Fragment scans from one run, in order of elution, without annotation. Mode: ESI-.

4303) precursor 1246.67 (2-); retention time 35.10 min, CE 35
499.45 : 17 | 524.37 : 12 | 759.48 : 11 | 841.84 : 11 | 946.56 : 14 | 972.78 : 11 | 1048.58 : 9 | 1060.80 : 13 | 1133.86 : 14 | 1185.36 : 9 | 1202.98 : 46 | 1215.77 : 17 | 1216.79 : 26 | 1219.77 : 58 | 1224.54 : 11 | 1225.15 : 23 | 1227.08 : 21 | 1228.76 : 100 | 1229.60 : 14 | 1231.66 : 18 | 1395.87 : 10 | 1537.95 : 15

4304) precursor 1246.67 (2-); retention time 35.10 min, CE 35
1144.58 : 4 | 1227.97 : 21 | 1228.70 : 14 | 1956.95 : 6 | 1963.06 : 100

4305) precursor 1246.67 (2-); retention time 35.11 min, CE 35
980.62 : 11 | 984.99 : 15 | 1001.37 : 24 | 1071.22 : 12 | 1125.53 : 11 | 1181.76 : 12 | 1203.79 : 65 | 1211.59 : 10 | 1216.80 : 41 | 1217.99 : 13 | 1221.53 : 13 | 1223.60 : 38 | 1225.50 : 100 | 1226.25 : 31 | 1227.84 : 14 | 1229.50 : 58 | 1230.39 : 20 | 1231.92 : 14 | 1555.14 : 11 | 1874.52 : 11 | 1977.87 : 11 | 1998.89 : 13

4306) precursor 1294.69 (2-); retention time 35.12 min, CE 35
830.60 : 4 | 1232.99 : 4 | 1242.00 : 17 | 1250.72 : 23 | 1255.01 : 9 | 1263.90 : 100 | 1273.03 : 64 | 1276.93 : 26 | 1277.66 : 12

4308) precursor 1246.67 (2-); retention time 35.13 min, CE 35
955.36 : 10 | 961.52 : 9 | 988.63 : 24 | 1093.17 : 10 | 1142.10 : 10 | 1165.07 : 9 | 1181.10 : 10 | 1190.82 : 8 | 1195.02 : 26 | 1203.77 : 53 | 1204.55 : 15 | 1211.48 : 13 | 1216.44 : 26 | 1217.18 : 19 | 1217.97 : 9 | 1225.64 : 70 | 1226.29 : 29 | 1227.20 : 15 | 1229.69 : 100 | 1230.72 : 50 | 1232.71 : 19 | 1912.75 : 8

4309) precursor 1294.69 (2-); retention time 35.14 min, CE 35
773.43 : 6 | 852.77 : 5 | 1166.49 : 4 | 1180.91 : 5 | 1187.44 : 4 | 1189.92 : 12 | 1220.04 : 12 | 1228.70 : 7 | 1229.34 : 5 | 1232.81 : 9 | 1241.92 : 34 | 1250.79 : 29 | 1254.88 : 15 | 1255.78 : 12 | 1263.63 : 100 | 1264.25 : 94 | 1272.72 : 54 | 1273.33 : 42 | 1276.49 : 15 | 1277.25 : 37 | 1277.89 : 10 | 1749.67 : 6

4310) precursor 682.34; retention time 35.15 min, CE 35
594.44 : 21 | 638.36 : 100 | 664.33 : 6

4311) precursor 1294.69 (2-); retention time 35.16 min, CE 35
821.43 : 4 | 947.17 : 4 | 1033.60 : 7 | 1034.54 : 5 | 1145.58 : 5 | 1189.49 : 6 | 1232.78 : 8 | 1241.57 : 19 | 1246.11 : 4 | 1249.62 : 16 | 1250.67 : 14 | 1254.38 : 6 | 1255.27 : 9 | 1257.99 : 5 | 1263.62 : 100 | 1264.24 : 10 | 1272.21 : 6 | 1272.82 : 47 | 1275.99 : 22 | 1276.67 : 25 | 1277.36 : 7 | 1705.74 : 4

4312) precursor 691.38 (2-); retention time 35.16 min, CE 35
555.15 : 27 | 603.35 : 7 | 667.78 : 19 | 668.41 : 9 | 673.46 : 6 | 674.33 : 6 | 676.62 : 100 | 682.90 : 21 | 1110.72 : 6 | 1140.67 : 10 | 1141.75 : 4 | 1207.66 : 5 | 1237.69 : 20 | 1238.71 : 9

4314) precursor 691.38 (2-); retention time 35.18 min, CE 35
554.96 : 31 | 555.59 : 17 | 603.65 : 22 | 646.42 : 7 | 654.53 : 4 | 667.76 : 30 | 668.58 : 10 | 672.60 : 5 | 673.39 : 9 | 674.18 : 5 | 676.47 : 100 | 677.09 : 60 | 682.79 : 29 | 852.62 : 6 | 1110.65 : 12 | 1111.73 : 7 | 1140.65 : 20 | 1141.69 : 10 | 1207.69 : 12 | 1208.65 : 6 | 1237.64 : 32 | 1238.70 : 12

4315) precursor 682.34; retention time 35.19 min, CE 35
594.35 : 21 | 638.36 : 100 | 664.37 : 7

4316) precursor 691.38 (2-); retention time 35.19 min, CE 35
555.13 : 46 | 556.09 : 7 | 603.51 : 24 | 618.40 : 11 | 654.45 : 6 | 667.47 : 9 | 668.13 : 28 | 668.95 : 8 | 673.27 : 12 | 674.21 : 17 | 676.43 : 100 | 677.17 : 68 | 682.82 : 46 | 683.63 : 9 | 852.65 : 6 | 1110.88 : 6 | 1140.72 : 13 | 1141.71 : 9 | 1207.64 : 9 | 1237.62 : 34 | 1238.68 : 17 | 1239.75 : 11

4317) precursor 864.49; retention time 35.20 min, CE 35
539.50 : 4 | 579.40 : 6 | 638.45 : 8 | 646.46 : 22 | 690.42 : 41 | 693.61 : 15 | 708.52 : 48 | 718.64 : 4 | 735.54 : 80 | 804.69 : 23 | 820.61 : 5 | 822.57 : 100 | 829.43 : 10 | 833.18 : 5 | 841.87 : 9 | 842.84 : 5 | 845.90 : 8 | 846.57 : 88 | 847.54 : 40

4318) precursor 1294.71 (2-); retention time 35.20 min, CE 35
821.82 : 4 | 956.37 : 4 | 1189.62 : 4 | 1220.47 : 6 | 1228.85 : 5 | 1232.89 : 8 | 1241.93 : 15 | 1250.21 : 4 | 1250.86 : 22 | 1255.48 : 9 | 1263.94 : 100 | 1272.67 : 40 | 1273.32 : 18 | 1276.91 : 32 | 1277.98 : 8 | 1953.78 : 35 | 1985.49 : 18

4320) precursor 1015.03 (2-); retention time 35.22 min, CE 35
991.33 : 18 | 1000.27 : 100

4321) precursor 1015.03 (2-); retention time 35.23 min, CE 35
991.17 : 18 | 1000.11 : 100

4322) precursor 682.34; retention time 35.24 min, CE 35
594.41 : 22 | 638.37 : 100 | 663.39 : 4 | 664.33 : 11

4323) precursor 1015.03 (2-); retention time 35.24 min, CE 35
991.77 : 31 | 1000.50 : 100 | 1001.14 : 53

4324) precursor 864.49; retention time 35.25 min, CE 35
638.46 : 7 | 646.59 : 22 | 690.54 : 39 | 693.62 : 10 | 708.50 : 36 | 735.64 : 64 | 804.55 : 33 | 822.54 : 92 | 829.47 : 6 | 846.49 : 100 | 847.51 : 17 | 849.36 : 6

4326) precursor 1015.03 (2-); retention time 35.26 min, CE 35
991.36 : 18 | 1000.27 : 100

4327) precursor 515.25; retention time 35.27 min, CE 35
398.33 : 6 | 485.31 : 100 | 497.34 : 23

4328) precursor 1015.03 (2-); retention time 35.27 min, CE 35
991.02 : 11 | 991.68 : 6 | 1000.09 : 100 | 1986.67 : 15

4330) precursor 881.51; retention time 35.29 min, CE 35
565.38 : 5 | 662.37 : 4 | 706.35 : 10 | 793.52 : 17 | 837.48 : 100 | 863.28 : 6

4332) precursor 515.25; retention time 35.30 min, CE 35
398.37 : 7 | 485.29 : 100 | 497.32 : 24

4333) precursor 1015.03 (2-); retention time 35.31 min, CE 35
991.04 : 7 | 991.67 : 12 | 1000.32 : 100 | 1979.32 : 7

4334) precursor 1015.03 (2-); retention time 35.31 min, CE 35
991.19 : 18 | 1000.15 : 100

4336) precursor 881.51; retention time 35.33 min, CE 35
565.50 : 4 | 662.50 : 6 | 706.36 : 11 | 793.48 : 19 | 837.48 : 100 | 859.35 : 5 | 863.62 : 7

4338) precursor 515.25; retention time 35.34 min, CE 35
398.31 : 6 | 485.34 : 100 | 497.37 : 25

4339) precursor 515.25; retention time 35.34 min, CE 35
398.31 : 7 | 485.34 : 100 | 486.33 : 27 | 497.29 : 25 | 498.28 : 6

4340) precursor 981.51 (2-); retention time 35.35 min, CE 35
746.14 : 6 | 750.70 : 12 | 794.72 : 6 | 810.41 : 21 | 811.34 : 7 | 864.44 : 9 | 865.33 : 7 | 867.43 : 30 | 868.22 : 35 | 907.40 : 12 | 913.41 : 17 | 916.22 : 100 | 963.44 : 17 | 964.31 : 42 | 965.20 : 10 | 1134.61 : 26 | 1135.71 : 12 | 1492.71 : 15 | 1493.78 : 6 | 1589.74 : 42 | 1590.80 : 46 | 1591.77 : 8

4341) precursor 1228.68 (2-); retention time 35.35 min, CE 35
468.39 : 41 | 923.49 : 82 | 924.52 : 33 | 969.55 : 42 | 970.30 : 25 | 1101.99 : 22 | 1102.66 : 40 | 1106.63 : 24 | 1151.04 : 29 | 1154.95 : 22 | 1163.17 : 28 | 1207.64 : 60 | 1208.29 : 30 | 1210.42 : 43 | 1211.35 : 100 | 1212.18 : 35 | 1515.77 : 63 | 1516.86 : 33 | 1873.98 : 40 | 1874.94 : 24 | 1970.99 : 88 | 1971.96 : 68

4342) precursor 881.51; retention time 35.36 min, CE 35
565.48 : 6 | 662.42 : 4 | 706.39 : 13 | 793.56 : 20 | 837.59 : 100 | 859.26 : 5 | 863.19 : 10

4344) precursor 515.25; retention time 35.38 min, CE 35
398.31 : 8 | 426.21 : 4 | 485.34 : 100 | 486.31 : 41 | 497.31 : 25 | 498.30 : 11

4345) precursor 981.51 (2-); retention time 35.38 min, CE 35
746.04 : 9 | 794.71 : 11 | 799.18 : 9 | 810.46 : 29 | 811.46 : 10 | 864.65 : 11 | 867.60 : 24 | 868.28 : 31 | 907.39 : 10 | 913.25 : 14 | 916.22 : 100 | 917.04 : 12 | 950.84 : 13 | 963.92 : 17 | 964.74 : 44 | 1134.58 : 23 | 1135.72 : 13 | 1492.79 : 12 | 1493.82 : 9 | 1589.78 : 53 | 1590.75 : 36 | 1591.83 : 10

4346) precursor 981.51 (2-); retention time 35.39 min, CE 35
746.12 : 15 | 794.65 : 14 | 798.77 : 6 | 799.55 : 9 | 810.43 : 28 | 847.58 : 7 | 855.98 : 7 | 864.92 : 15 | 867.10 : 8 | 867.79 : 65 | 904.68 : 7 | 907.28 : 17 | 913.25 : 20 | 916.19 : 100 | 958.79 : 19 | 962.76 : 10 | 963.83 : 26 | 964.47 : 26 | 1134.59 : 33 | 1492.86 : 18 | 1589.81 : 64 | 1590.83 : 25

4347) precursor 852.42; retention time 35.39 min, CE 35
439.40 : 5 | 519.51 : 6 | 536.44 : 7 | 566.41 : 7 | 592.41 : 5 | 610.43 : 24 | 616.41 : 6 | 640.33 : 10 | 707.38 : 51 | 719.35 : 5 | 737.32 : 100 | 821.00 : 7 | 822.53 : 7 | 833.77 : 17 | 834.53 : 15 | 842.57 : 11

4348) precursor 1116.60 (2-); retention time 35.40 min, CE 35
496.46 : 5 | 624.40 : 21 | 625.43 : 6 | 722.36 : 20 | 1029.52 : 9 | 1030.13 : 8 | 1038.30 : 9 | 1039.28 : 6 | 1062.50 : 10 | 1080.65 : 6 | 1085.79 : 5 | 1086.89 : 14 | 1095.68 : 6 | 1098.84 : 100 | 1099.82 : 7 | 1134.54 : 8 | 1492.84 : 35 | 1493.80 : 19 | 1589.77 : 13 | 1590.80 : 26 | 1591.90 : 11 | 1701.82 : 5

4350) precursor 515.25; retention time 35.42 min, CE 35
398.39 : 7 | 485.38 : 100 | 486.33 : 27 | 497.29 : 23 | 498.34 : 7

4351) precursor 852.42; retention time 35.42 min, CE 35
439.39 : 4 | 451.40 : 5 | 469.31 : 5 | 519.50 : 4 | 536.33 : 6 | 566.46 : 7 | 592.36 : 5 | 610.40 : 27 | 633.33 : 4 | 640.32 : 9 | 707.39 : 47 | 737.37 : 100 | 822.51 : 4 | 833.47 : 10 | 834.25 : 20 | 835.36 : 8 | 842.35 : 9 | 842.98 : 5

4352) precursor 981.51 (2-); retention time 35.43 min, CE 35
799.29 : 16 | 810.48 : 30 | 811.45 : 10 | 856.60 : 8 | 858.98 : 10 | 864.69 : 15 | 867.72 : 75 | 906.92 : 9 | 907.91 : 10 | 913.33 : 12 | 916.30 : 100 | 917.25 : 10 | 950.85 : 10 | 963.82 : 37 | 964.74 : 40 | 1134.51 : 26 | 1135.57 : 17 | 1492.80 : 22 | 1493.90 : 14 | 1589.89 : 48 | 1590.90 : 31 | 1591.82 : 15

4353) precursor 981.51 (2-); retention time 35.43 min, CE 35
746.47 : 8 | 793.49 : 7 | 794.40 : 8 | 810.48 : 30 | 858.86 : 7 | 864.68 : 12 | 867.55 : 42 | 868.15 : 21 | 907.32 : 18 | 913.16 : 16 | 916.21 : 100 | 950.22 : 6 | 958.50 : 13 | 959.31 : 12 | 962.84 : 8 | 963.91 : 43 | 964.67 : 20 | 1134.53 : 29 | 1135.62 : 9 | 1492.82 : 15 | 1589.74 : 60 | 1590.74 : 26

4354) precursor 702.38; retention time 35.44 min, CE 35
516.42 : 100 | 534.48 : 25 | 683.76 : 7 | 684.51 : 17

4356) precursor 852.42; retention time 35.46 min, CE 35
469.45 : 5 | 519.39 : 5 | 536.37 : 5 | 566.42 : 7 | 592.46 : 7 | 610.39 : 22 | 640.44 : 10 | 707.47 : 56 | 719.34 : 5 | 737.31 : 100 | 822.46 : 8 | 833.76 : 21 | 834.54 : 16 | 842.41 : 11 | 843.18 : 5

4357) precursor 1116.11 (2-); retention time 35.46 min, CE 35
496.37 : 9 | 582.39 : 14 | 624.41 : 54 | 625.50 : 13 | 801.73 : 9 | 999.38 : 18 | 1007.26 : 13 | 1038.28 : 50 | 1047.72 : 12 | 1079.57 : 43 | 1080.61 : 26 | 1086.52 : 10 | 1095.40 : 60 | 1097.86 : 15 | 1098.81 : 55 | 1134.52 : 23 | 1492.80 : 38 | 1493.85 : 15 | 1589.73 : 100 | 1590.84 : 52 | 1718.79 : 9 | 1736.98 : 10

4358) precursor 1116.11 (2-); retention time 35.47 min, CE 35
496.37 : 13 | 624.46 : 63 | 625.41 : 23 | 999.14 : 13 | 1029.48 : 16 | 1038.30 : 60 | 1039.14 : 25 | 1079.62 : 42 | 1080.58 : 21 | 1085.80 : 13 | 1086.70 : 24 | 1095.06 : 42 | 1095.85 : 75 | 1098.82 : 52 | 1099.71 : 22 | 1134.58 : 21 | 1135.71 : 14 | 1492.79 : 39 | 1493.79 : 25 | 1589.76 : 100 | 1590.77 : 100 | 1591.82 : 29

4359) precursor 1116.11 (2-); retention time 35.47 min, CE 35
496.35 : 12 | 582.32 : 7 | 624.45 : 38 | 642.44 : 9 | 999.21 : 10 | 1007.31 : 7 | 1029.46 : 12 | 1038.23 : 43 | 1079.57 : 41 | 1080.57 : 12 | 1086.10 : 16 | 1095.18 : 73 | 1097.55 : 32 | 1098.65 : 22 | 1134.63 : 17 | 1492.78 : 32 | 1589.76 : 100 | 1590.86 : 29 | 1735.89 : 8 | 1927.65 : 8 | 1946.80 : 17 | 1975.95 : 96

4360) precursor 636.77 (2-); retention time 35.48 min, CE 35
596.90 : 6 | 610.23 : 14 | 610.89 : 5 | 619.01 : 100 | 627.87 : 10

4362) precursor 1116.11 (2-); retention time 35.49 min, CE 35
496.36 : 12 | 624.42 : 45 | 625.43 : 10 | 924.67 : 8 | 999.01 : 9 | 1029.42 : 14 | 1038.38 : 55 | 1047.87 : 13 | 1079.56 : 38 | 1080.64 : 17 | 1085.70 : 10 | 1086.55 : 15 | 1095.38 : 83 | 1096.18 : 9 | 1097.99 : 17 | 1098.97 : 42 | 1134.60 : 18 | 1492.80 : 25 | 1493.81 : 17 | 1589.82 : 100 | 1590.74 : 64 | 1736.08 : 10

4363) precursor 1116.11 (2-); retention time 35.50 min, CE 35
496.40 : 9 | 624.49 : 40 | 642.43 : 7 | 999.25 : 7 | 1029.43 : 7 | 1038.13 : 41 | 1047.72 : 10 | 1062.59 : 5 | 1079.56 : 30 | 1086.20 : 25 | 1087.19 : 5 | 1095.07 : 44 | 1095.78 : 15 | 1097.48 : 11 | 1098.52 : 25 | 1099.26 : 12 | 1134.60 : 14 | 1492.79 : 24 | 1493.67 : 8 | 1589.75 : 100 | 1590.75 : 30 | 1735.80 : 8

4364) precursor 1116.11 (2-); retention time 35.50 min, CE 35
496.38 : 16 | 624.41 : 71 | 625.41 : 14 | 642.44 : 15 | 999.72 : 18 | 1029.36 : 16 | 1038.31 : 72 | 1039.21 : 18 | 1079.61 : 46 | 1080.81 : 37 | 1086.52 : 28 | 1095.40 : 91 | 1096.18 : 27 | 1097.75 : 14 | 1098.81 : 38 | 1099.80 : 16 | 1134.63 : 22 | 1492.81 : 26 | 1493.84 : 25 | 1589.74 : 100 | 1590.81 : 95 | 1591.80 : 31

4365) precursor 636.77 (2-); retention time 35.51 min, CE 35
563.80 : 4 | 596.99 : 6 | 610.29 : 13 | 618.99 : 100 | 627.86 : 10

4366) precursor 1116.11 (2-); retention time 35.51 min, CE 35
624.46 : 40 | 625.44 : 26 | 999.82 : 20 | 1030.37 : 11 | 1038.55 : 36 | 1039.38 : 35 | 1079.62 : 27 | 1080.58 : 25 | 1087.24 : 20 | 1095.89 : 92 | 1099.07 : 29 | 1099.84 : 33 | 1134.57 : 10 | 1135.62 : 12 | 1492.81 : 10 | 1493.78 : 28 | 1494.85 : 12 | 1589.95 : 36 | 1590.84 : 100 | 1591.79 : 52 | 1592.94 : 12 | 1736.89 : 12

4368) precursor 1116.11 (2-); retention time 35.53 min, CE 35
624.45 : 55 | 625.41 : 13 | 642.47 : 10 | 999.20 : 15 | 1007.34 : 12 | 1038.25 : 58 | 1039.28 : 9 | 1047.85 : 15 | 1079.52 : 39 | 1080.67 : 16 | 1085.79 : 14 | 1086.72 : 19 | 1095.08 : 42 | 1095.72 : 44 | 1098.03 : 10 | 1098.98 : 28 | 1134.60 : 19 | 1492.88 : 29 | 1493.84 : 23 | 1589.74 : 100 | 1590.75 : 68 | 1735.80 : 9

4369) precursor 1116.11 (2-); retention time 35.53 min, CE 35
496.39 : 10 | 624.48 : 42 | 625.52 : 6 | 642.46 : 8 | 924.63 : 6 | 999.22 : 8 | 1029.23 : 12 | 1038.19 : 34 | 1047.86 : 6 | 1062.66 : 8 | 1079.63 : 35 | 1086.09 : 13 | 1095.22 : 60 | 1097.62 : 10 | 1098.70 : 26 | 1134.64 : 15 | 1492.82 : 29 | 1493.93 : 9 | 1589.72 : 100 | 1590.84 : 21 | 1735.80 : 10 | 1977.97 : 9

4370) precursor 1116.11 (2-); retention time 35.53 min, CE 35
496.42 : 11 | 624.47 : 47 | 625.46 : 22 | 999.45 : 13 | 1038.58 : 42 | 1039.37 : 21 | 1079.59 : 24 | 1080.61 : 24 | 1086.85 : 31 | 1095.72 : 100 | 1096.66 : 19 | 1098.99 : 38 | 1099.80 : 30 | 1134.65 : 11 | 1135.61 : 16 | 1492.72 : 11 | 1493.84 : 24 | 1589.82 : 38 | 1590.79 : 94 | 1591.83 : 53 | 1592.77 : 12 | 1737.11 : 13

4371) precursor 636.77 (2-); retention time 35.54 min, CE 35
596.91 : 4 | 610.44 : 13 | 618.96 : 100 | 627.87 : 12

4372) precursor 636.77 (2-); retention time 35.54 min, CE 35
597.01 : 4 | 610.44 : 13 | 619.10 : 100 | 619.93 : 5 | 627.91 : 29

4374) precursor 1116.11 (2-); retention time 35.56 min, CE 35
624.45 : 38 | 625.47 : 23 | 642.48 : 15 | 999.68 : 13 | 1038.82 : 64 | 1048.26 : 11 | 1079.52 : 23 | 1080.54 : 21 | 1086.71 : 26 | 1095.58 : 50 | 1096.31 : 42 | 1098.88 : 31 | 1099.82 : 30 | 1135.60 : 15 | 1492.91 : 15 | 1493.82 : 32 | 1494.76 : 12 | 1589.69 : 27 | 1590.83 : 100 | 1591.85 : 45 | 1592.78 : 16 | 1736.85 : 11

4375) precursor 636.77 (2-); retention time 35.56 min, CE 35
563.81 : 5 | 597.11 : 6 | 610.48 : 13 | 619.07 : 100 | 619.99 : 4 | 627.85 : 23 | 628.50 : 5

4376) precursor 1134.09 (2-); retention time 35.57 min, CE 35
534.28 : 7 | 611.19 : 9 | 659.43 : 7 | 997.78 : 12 | 1007.13 : 9 | 1013.07 : 12 | 1029.77 : 7 | 1046.44 : 8 | 1068.43 : 13 | 1072.45 : 17 | 1090.48 : 100 | 1091.51 : 9 | 1103.60 : 21 | 1105.23 : 18 | 1108.07 : 11 | 1112.31 : 18 | 1116.48 : 77 | 1117.40 : 32 | 1119.78 : 20 | 1530.63 : 9 | 1627.96 : 9 | 1773.68 : 12

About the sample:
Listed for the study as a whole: food metagenome, blank sample
Instrument: LTQ-FT (Thermo Fisher Scientific)
Run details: organism: food metagenome; food: Pork hum
Study: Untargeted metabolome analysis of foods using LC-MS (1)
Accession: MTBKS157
